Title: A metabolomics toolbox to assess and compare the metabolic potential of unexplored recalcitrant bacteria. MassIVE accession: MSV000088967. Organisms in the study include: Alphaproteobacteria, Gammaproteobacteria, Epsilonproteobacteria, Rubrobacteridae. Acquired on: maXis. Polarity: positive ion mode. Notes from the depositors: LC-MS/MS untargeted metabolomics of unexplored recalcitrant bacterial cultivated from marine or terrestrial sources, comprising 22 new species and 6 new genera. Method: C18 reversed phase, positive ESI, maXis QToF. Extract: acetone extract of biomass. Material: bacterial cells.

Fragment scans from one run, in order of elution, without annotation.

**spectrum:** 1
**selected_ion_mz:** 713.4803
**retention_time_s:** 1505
|idx|mass/charge|int|
|---:|---:|---:|
|1|713.4807|1000|
|2|309.2794|23|
|3|307.2637|13|
|4|310.2820|7|

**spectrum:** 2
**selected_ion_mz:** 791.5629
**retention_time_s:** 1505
|idx|mass/charge|int|
|---:|---:|---:|
|1|791.5632|1000|
|2|789.5756|27|
|3|523.3236|25|
|4|509.3076|22|

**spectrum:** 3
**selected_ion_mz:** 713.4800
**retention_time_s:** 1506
|idx|mass/charge|int|
|---:|---:|---:|
|1|713.4803|1000|
|2|309.2776|18|
|3|307.2631|13|
|4|710.9819|5|

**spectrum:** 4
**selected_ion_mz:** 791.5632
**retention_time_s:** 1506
|idx|mass/charge|int|
|---:|---:|---:|
|1|791.5633|1000|
|2|509.3087|31|
|3|523.3235|21|
|4|97.0285|12|
|5|789.5775|12|
|6|510.3093|10|
|7|69.0336|8|

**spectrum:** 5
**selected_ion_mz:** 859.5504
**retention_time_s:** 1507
|idx|mass/charge|int|
|---:|---:|---:|
|1|791.5635|1000|
|2|792.5660|509|
|3|793.5682|139|
|4|794.5710|38|

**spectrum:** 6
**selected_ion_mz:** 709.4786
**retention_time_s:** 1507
|idx|mass/charge|int|
|---:|---:|---:|
|1|709.4775|1000|
|2|707.4988|566|
|3|309.2790|206|
|4|307.2644|164|
|5|310.2819|51|

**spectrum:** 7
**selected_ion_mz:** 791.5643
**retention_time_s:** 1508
|idx|mass/charge|int|
|---:|---:|---:|
|1|791.5640|1000|
|2|523.3238|23|
|3|509.3091|22|
|4|69.0331|15|
|5|85.0287|12|
|6|510.3109|10|
|7|95.0858|9|
|8|789.5816|6|
|9|83.0853|6|

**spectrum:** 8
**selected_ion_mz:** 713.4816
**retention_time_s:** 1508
|idx|mass/charge|int|
|---:|---:|---:|
|1|713.4811|1000|
|2|309.2791|17|
|3|307.2640|13|
|4|310.2812|7|

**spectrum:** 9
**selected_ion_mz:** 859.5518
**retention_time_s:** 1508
|idx|mass/charge|int|
|---:|---:|---:|
|1|791.5632|1000|
|2|792.5668|461|
|3|793.5707|121|

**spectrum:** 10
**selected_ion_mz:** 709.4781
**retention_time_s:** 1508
|idx|mass/charge|int|
|---:|---:|---:|
|1|709.4786|1000|
|2|707.4989|350|
|3|309.2794|126|
|4|307.2639|97|
|5|310.2828|48|

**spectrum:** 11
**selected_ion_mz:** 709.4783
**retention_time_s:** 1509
|idx|mass/charge|int|
|---:|---:|---:|
|1|709.4786|1000|
|2|707.5005|251|
|3|309.2796|97|
|4|307.2635|58|

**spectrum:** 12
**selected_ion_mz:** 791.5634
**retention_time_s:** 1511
|idx|mass/charge|int|
|---:|---:|---:|
|1|791.5634|1000|
|2|509.3087|22|
|3|523.3240|17|
|4|85.0282|13|
|5|97.0283|12|
|6|69.0332|9|
|7|81.0336|9|
|8|510.3131|8|
|9|95.0856|7|

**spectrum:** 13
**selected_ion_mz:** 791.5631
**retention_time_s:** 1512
|idx|mass/charge|int|
|---:|---:|---:|
|1|791.5639|1000|
|2|509.3087|24|
|3|523.3240|20|
|4|69.0334|17|
|5|85.0279|13|
|6|97.0281|10|
|7|524.3264|7|
|8|69.0695|6|

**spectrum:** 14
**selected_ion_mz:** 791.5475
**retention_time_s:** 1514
|idx|mass/charge|int|
|---:|---:|---:|
|1|85.0280|1000|
|2|509.3096|798|
|3|523.3244|611|
|4|69.0334|420|
|5|95.0856|381|
|6|81.0334|370|
|7|69.0695|343|

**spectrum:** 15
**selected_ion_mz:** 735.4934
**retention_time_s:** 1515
|idx|mass/charge|int|
|---:|---:|---:|
|1|735.4947|1000|
|2|309.2799|12|

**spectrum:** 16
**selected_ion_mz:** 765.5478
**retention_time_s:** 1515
|idx|mass/charge|int|
|---:|---:|---:|
|1|765.5480|1000|
|2|497.3095|18|
|3|509.3086|17|
|4|495.2891|17|

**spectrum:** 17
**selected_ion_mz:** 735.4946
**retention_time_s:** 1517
|idx|mass/charge|int|
|---:|---:|---:|
|1|735.4944|1000|
|2|309.2799|19|
|3|307.2644|15|

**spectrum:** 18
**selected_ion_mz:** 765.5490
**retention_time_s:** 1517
|idx|mass/charge|int|
|---:|---:|---:|
|1|765.5478|1000|
|2|497.3071|16|
|3|69.0335|16|
|4|85.0284|15|
|5|735.4921|14|
|6|495.2918|13|
|7|509.3064|11|

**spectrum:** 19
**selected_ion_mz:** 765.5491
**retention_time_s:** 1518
|idx|mass/charge|int|
|---:|---:|---:|
|1|765.5479|1000|
|2|735.4928|18|
|3|509.3092|17|
|4|85.0282|14|
|5|495.2920|13|
|6|97.0288|12|
|7|497.3078|11|
|8|69.0335|11|
|9|109.0278|10|

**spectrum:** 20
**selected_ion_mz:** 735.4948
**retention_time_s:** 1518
|idx|mass/charge|int|
|---:|---:|---:|
|1|735.4940|1000|
|2|307.2643|13|
|3|309.2799|11|

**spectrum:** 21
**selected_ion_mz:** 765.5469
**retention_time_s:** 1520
|idx|mass/charge|int|
|---:|---:|---:|
|1|765.5477|1000|
|2|495.2926|18|
|3|85.0285|13|
|4|735.4955|12|
|5|69.0332|11|
|6|511.3254|9|
|7|509.3075|9|

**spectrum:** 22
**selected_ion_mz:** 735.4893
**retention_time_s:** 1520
|idx|mass/charge|int|
|---:|---:|---:|
|1|735.4931|1000|
|2|309.2781|15|
|3|732.9954|12|

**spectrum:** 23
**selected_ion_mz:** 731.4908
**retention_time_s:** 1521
|idx|mass/charge|int|
|---:|---:|---:|
|1|731.4924|1000|
|2|729.5121|522|
|3|309.2793|112|

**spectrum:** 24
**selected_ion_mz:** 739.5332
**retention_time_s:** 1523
|idx|mass/charge|int|
|---:|---:|---:|
|1|739.5327|1000|
|2|736.9994|52|

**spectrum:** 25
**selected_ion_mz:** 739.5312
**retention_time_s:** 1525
|idx|mass/charge|int|
|---:|---:|---:|
|1|739.5321|1000|
|2|736.9992|44|

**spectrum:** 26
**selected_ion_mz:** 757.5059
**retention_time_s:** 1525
|idx|mass/charge|int|
|---:|---:|---:|
|1|757.5068|1000|

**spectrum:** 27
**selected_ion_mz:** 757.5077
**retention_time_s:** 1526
|idx|mass/charge|int|
|---:|---:|---:|
|1|757.5073|1000|
|2|309.2797|16|

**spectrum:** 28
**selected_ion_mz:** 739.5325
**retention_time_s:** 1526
|idx|mass/charge|int|
|---:|---:|---:|
|1|739.5333|1000|
|2|737.5009|39|
|3|483.2929|35|
|4|736.9966|35|

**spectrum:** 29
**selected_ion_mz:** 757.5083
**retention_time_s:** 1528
|idx|mass/charge|int|
|---:|---:|---:|
|1|757.5071|1000|
|2|307.2638|14|

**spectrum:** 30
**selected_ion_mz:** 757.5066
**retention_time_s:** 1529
|idx|mass/charge|int|
|---:|---:|---:|
|1|757.5068|1000|
|2|309.2798|13|

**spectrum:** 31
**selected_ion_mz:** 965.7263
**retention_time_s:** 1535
|idx|mass/charge|int|
|---:|---:|---:|
|1|965.7258|1000|

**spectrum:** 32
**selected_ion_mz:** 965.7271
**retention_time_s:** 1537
|idx|mass/charge|int|
|---:|---:|---:|
|1|965.7258|1000|

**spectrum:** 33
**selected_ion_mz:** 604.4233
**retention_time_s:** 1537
|idx|mass/charge|int|
|---:|---:|---:|
|1|604.4231|1000|
|2|603.4080|31|

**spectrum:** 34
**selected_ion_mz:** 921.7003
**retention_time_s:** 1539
|idx|mass/charge|int|
|---:|---:|---:|
|1|921.6990|1000|

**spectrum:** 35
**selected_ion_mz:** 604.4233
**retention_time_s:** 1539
|idx|mass/charge|int|
|---:|---:|---:|
|1|604.4232|1000|

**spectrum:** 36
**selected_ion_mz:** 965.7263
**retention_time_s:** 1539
|idx|mass/charge|int|
|---:|---:|---:|
|1|965.7249|1000|

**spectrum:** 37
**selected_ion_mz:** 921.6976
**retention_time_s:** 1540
|idx|mass/charge|int|
|---:|---:|---:|
|1|921.6985|1000|

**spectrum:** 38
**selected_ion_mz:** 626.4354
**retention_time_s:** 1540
|idx|mass/charge|int|
|---:|---:|---:|
|1|626.4357|1000|

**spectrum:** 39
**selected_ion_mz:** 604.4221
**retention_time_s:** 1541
|idx|mass/charge|int|
|---:|---:|---:|
|1|604.4221|1000|

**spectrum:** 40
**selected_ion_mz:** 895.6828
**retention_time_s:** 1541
|idx|mass/charge|int|
|---:|---:|---:|
|1|895.6831|1000|

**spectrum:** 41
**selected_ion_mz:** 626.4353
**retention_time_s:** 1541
|idx|mass/charge|int|
|---:|---:|---:|
|1|626.4357|1000|

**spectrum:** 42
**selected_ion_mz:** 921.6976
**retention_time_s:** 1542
|idx|mass/charge|int|
|---:|---:|---:|
|1|921.6976|1000|

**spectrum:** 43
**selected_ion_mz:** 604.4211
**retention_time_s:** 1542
|idx|mass/charge|int|
|---:|---:|---:|
|1|604.4222|1000|
|2|265.9616|32|

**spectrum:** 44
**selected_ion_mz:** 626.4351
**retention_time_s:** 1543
|idx|mass/charge|int|
|---:|---:|---:|
|1|626.4354|1000|
|2|309.2789|6|

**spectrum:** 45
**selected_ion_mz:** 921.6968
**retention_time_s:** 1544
|idx|mass/charge|int|
|---:|---:|---:|
|1|921.6990|1000|

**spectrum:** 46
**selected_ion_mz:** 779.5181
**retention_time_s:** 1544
|idx|mass/charge|int|
|---:|---:|---:|
|1|779.5200|1000|
|2|626.4351|165|
|3|626.9366|120|

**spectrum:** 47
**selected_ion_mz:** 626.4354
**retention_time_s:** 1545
|idx|mass/charge|int|
|---:|---:|---:|
|1|626.4359|1000|
|2|309.2779|6|

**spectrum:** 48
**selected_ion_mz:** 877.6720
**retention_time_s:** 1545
|idx|mass/charge|int|
|---:|---:|---:|
|1|877.6729|1000|

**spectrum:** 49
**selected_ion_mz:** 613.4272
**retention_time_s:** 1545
|idx|mass/charge|int|
|---:|---:|---:|
|1|613.4279|1000|

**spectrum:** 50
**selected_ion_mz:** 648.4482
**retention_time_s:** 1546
|idx|mass/charge|int|
|---:|---:|---:|
|1|648.4490|1000|
|2|613.4263|19|
|3|613.9329|18|
|4|309.2792|15|

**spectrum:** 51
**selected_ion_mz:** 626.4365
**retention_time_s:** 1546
|idx|mass/charge|int|
|---:|---:|---:|
|1|626.4356|1000|
|2|309.2786|7|

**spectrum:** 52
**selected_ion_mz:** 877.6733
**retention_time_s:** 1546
|idx|mass/charge|int|
|---:|---:|---:|
|1|877.6738|1000|

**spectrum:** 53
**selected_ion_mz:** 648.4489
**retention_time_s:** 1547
|idx|mass/charge|int|
|---:|---:|---:|
|1|648.4491|1000|
|2|309.2788|17|
|3|613.9290|16|
|4|613.4276|16|

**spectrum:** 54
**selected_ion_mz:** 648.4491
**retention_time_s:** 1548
|idx|mass/charge|int|
|---:|---:|---:|
|1|648.4496|1000|
|2|309.2793|16|
|3|613.9268|7|
|4|613.4299|7|

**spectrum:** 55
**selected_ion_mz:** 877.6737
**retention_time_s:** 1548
|idx|mass/charge|int|
|---:|---:|---:|
|1|877.6730|1000|

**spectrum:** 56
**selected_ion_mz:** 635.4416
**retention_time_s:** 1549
|idx|mass/charge|int|
|---:|---:|---:|
|1|635.4412|1000|
|2|570.5188|50|
|3|226.9514|38|
|4|633.4533|37|

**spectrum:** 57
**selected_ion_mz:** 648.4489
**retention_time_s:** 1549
|idx|mass/charge|int|
|---:|---:|---:|
|1|648.4489|1000|
|2|309.2787|21|
|3|310.2838|5|

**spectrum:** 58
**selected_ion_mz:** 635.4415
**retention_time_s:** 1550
|idx|mass/charge|int|
|---:|---:|---:|
|1|635.4412|1000|
|2|226.9524|25|
|3|570.5220|18|

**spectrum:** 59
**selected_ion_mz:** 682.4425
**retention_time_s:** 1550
|idx|mass/charge|int|
|---:|---:|---:|
|1|648.4495|1000|
|2|648.9511|876|
|3|649.4531|328|
|4|649.9544|106|
|5|304.9729|32|

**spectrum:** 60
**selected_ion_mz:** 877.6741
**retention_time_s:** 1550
|idx|mass/charge|int|
|---:|---:|---:|
|1|877.6722|1000|

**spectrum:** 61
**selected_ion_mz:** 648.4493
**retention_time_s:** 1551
|idx|mass/charge|int|
|---:|---:|---:|
|1|648.4489|1000|
|2|309.2795|21|
|3|310.2822|6|

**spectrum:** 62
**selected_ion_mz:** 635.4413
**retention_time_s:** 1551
|idx|mass/charge|int|
|---:|---:|---:|
|1|635.4411|1000|
|2|226.9518|26|
|3|633.4448|20|
|4|90.9764|14|

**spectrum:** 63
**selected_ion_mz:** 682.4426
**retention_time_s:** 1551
|idx|mass/charge|int|
|---:|---:|---:|
|1|648.4487|1000|
|2|648.9509|797|
|3|649.4525|302|
|4|649.9541|78|

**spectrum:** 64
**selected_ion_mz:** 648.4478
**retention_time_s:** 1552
|idx|mass/charge|int|
|---:|---:|---:|
|1|648.4490|1000|
|2|309.2794|19|
|3|310.2820|6|

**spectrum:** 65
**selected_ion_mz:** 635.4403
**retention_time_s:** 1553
|idx|mass/charge|int|
|---:|---:|---:|
|1|635.4412|1000|
|2|226.9512|23|
|3|633.4420|17|
|4|309.2789|9|

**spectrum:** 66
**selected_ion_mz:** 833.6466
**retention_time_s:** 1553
|idx|mass/charge|int|
|---:|---:|---:|
|1|833.6459|1000|
|2|831.5981|28|
|3|832.0956|25|

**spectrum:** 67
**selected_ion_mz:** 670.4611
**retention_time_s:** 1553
|idx|mass/charge|int|
|---:|---:|---:|
|1|670.4622|1000|
|2|635.4413|75|
|3|635.9431|57|
|4|636.4454|27|
|5|309.2803|19|

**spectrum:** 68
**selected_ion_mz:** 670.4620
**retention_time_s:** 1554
|idx|mass/charge|int|
|---:|---:|---:|
|1|670.4618|1000|
|2|635.4412|34|
|3|635.9429|29|
|4|309.2784|26|
|5|636.4460|12|

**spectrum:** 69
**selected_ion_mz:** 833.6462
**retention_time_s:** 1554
|idx|mass/charge|int|
|---:|---:|---:|
|1|833.6473|1000|

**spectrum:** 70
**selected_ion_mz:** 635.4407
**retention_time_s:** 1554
|idx|mass/charge|int|
|---:|---:|---:|
|1|635.4420|1000|
|2|633.4475|39|
|3|226.9519|22|

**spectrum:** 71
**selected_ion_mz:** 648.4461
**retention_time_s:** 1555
|idx|mass/charge|int|
|---:|---:|---:|
|1|648.4500|1000|
|2|309.2794|14|

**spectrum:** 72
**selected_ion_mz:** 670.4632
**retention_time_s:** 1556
|idx|mass/charge|int|
|---:|---:|---:|
|1|670.4632|1000|
|2|309.2795|29|
|3|310.2821|8|
|4|635.4440|8|
|5|265.9629|5|
|6|635.9423|5|

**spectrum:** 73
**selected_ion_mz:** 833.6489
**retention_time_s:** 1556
|idx|mass/charge|int|
|---:|---:|---:|
|1|833.6472|1000|
|2|801.5331|30|
|3|802.0393|19|
|4|832.0991|17|

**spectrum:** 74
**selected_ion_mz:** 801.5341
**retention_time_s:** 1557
|idx|mass/charge|int|
|---:|---:|---:|
|1|801.5335|1000|

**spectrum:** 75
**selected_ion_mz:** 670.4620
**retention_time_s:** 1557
|idx|mass/charge|int|
|---:|---:|---:|
|1|670.4622|1000|
|2|309.2792|22|
|3|310.2830|6|

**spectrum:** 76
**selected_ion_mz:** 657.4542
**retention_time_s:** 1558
|idx|mass/charge|int|
|---:|---:|---:|
|1|657.4536|1000|
|2|655.4602|39|
|3|309.2780|15|

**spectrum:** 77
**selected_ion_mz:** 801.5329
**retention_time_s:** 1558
|idx|mass/charge|int|
|---:|---:|---:|
|1|801.5327|1000|

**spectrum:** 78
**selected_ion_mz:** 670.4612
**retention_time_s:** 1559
|idx|mass/charge|int|
|---:|---:|---:|
|1|670.4619|1000|
|2|309.2796|24|
|3|310.2816|8|

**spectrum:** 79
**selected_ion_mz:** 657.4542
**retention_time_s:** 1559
|idx|mass/charge|int|
|---:|---:|---:|
|1|657.4549|1000|
|2|655.4597|37|
|3|309.2783|36|
|4|283.2626|14|

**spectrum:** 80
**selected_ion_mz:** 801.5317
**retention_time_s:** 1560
|idx|mass/charge|int|
|---:|---:|---:|
|1|801.5331|1000|
|2|339.2890|48|
|3|69.0335|45|

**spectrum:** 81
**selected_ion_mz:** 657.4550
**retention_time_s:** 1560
|idx|mass/charge|int|
|---:|---:|---:|
|1|657.4541|1000|
|2|309.2791|41|
|3|655.4534|27|

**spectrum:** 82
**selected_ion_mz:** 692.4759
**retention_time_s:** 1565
|idx|mass/charge|int|
|---:|---:|---:|
|1|692.4761|1000|

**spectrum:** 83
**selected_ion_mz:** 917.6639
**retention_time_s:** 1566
|idx|mass/charge|int|
|---:|---:|---:|
|1|917.6636|1000|

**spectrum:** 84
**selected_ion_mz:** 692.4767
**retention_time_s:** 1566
|idx|mass/charge|int|
|---:|---:|---:|
|1|692.4763|1000|
|2|309.2798|25|

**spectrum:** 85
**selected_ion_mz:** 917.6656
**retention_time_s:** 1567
|idx|mass/charge|int|
|---:|---:|---:|
|1|917.6619|1000|
|2|916.6512|44|

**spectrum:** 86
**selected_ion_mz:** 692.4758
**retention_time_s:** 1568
|idx|mass/charge|int|
|---:|---:|---:|
|1|692.4752|1000|
|2|309.2792|24|
|3|310.2828|7|

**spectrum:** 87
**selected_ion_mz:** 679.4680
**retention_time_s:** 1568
|idx|mass/charge|int|
|---:|---:|---:|
|1|679.4671|1000|
|2|309.2794|65|
|3|677.4748|40|
|4|115.0862|27|

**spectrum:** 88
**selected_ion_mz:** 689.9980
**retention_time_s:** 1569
|idx|mass/charge|int|
|---:|---:|---:|
|1|309.2792|1000|
|2|310.2825|252|

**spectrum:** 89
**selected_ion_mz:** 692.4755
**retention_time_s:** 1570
|idx|mass/charge|int|
|---:|---:|---:|
|1|692.4756|1000|
|2|309.2787|31|
|3|310.2814|7|

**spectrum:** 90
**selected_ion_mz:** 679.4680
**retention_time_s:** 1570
|idx|mass/charge|int|
|---:|---:|---:|
|1|679.4668|1000|
|2|309.2802|30|
|3|283.2638|11|
|4|70.0648|11|

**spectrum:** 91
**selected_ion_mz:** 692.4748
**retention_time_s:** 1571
|idx|mass/charge|int|
|---:|---:|---:|
|1|692.4756|1000|
|2|309.2795|33|
|3|310.2827|8|
